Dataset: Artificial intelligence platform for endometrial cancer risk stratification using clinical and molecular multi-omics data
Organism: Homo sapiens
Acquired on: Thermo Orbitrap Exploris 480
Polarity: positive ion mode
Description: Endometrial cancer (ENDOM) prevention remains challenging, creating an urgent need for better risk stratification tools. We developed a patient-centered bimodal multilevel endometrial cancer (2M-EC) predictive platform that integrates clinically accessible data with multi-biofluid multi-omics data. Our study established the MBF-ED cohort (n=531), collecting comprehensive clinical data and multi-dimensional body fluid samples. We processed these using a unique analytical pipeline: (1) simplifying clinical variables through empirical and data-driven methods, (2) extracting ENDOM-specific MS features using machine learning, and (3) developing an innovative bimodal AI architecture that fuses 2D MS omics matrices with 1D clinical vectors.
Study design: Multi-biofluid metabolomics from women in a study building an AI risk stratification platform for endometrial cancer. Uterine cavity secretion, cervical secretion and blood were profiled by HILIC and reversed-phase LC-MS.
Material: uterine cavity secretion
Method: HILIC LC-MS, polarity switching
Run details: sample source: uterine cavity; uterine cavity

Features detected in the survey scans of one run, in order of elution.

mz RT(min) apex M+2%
394.316 1.16 6.3e5 -
410.978 1.16 5.7e5 -
623.405 1.16 5.4e5 -
755.481 1.16 5.2e5 -
309.254 1.16 5.1e5 -
599.503 1.16 4.7e5 -
341.266 1.16 4.4e5 -
240.269 1.17 2.1e6 -
620.414 1.17 1.5e6 -
623.440 1.17 9.3e5 -
313.276 1.17 6.1e5 -
72.607 1.17 5.5e5 -
886.557 1.17 5.4e5 -
453.398 1.17 5.4e5 -
342.246 1.17 4.2e5 -
187.144 1.17 4.0e5 -
667.478 1.17 4.0e5 -
372.259 1.19 1.6e6 -
124.087 1.19 1.3e6 -
619.441 1.19 1.3e6 -
559.472 1.19 1.3e6 -
665.245 1.19 1.2e6 -
244.264 1.19 7.7e5 -
224.971 1.19 5.8e5 -
208.997 1.19 5.2e5 -
83.060 1.20 4.1e6 -
349.183 1.20 2.0e6 -
112.896 1.20 1.0e6 -
87.044 1.20 9.4e5 -
137.065 1.20 8.0e5 -
721.433 1.20 7.9e5 -
158.081 1.20 7.8e5 -
147.055 1.20 7.3e5 -
522.387 1.20 6.5e5 -
347.315 1.20 6.1e5 -
197.960 1.20 5.2e5 -
156.102 1.20 5.0e5 -
145.076 1.20 4.5e5 -
365.157 1.21 2.1e6 -
627.899 1.21 2.1e6 -
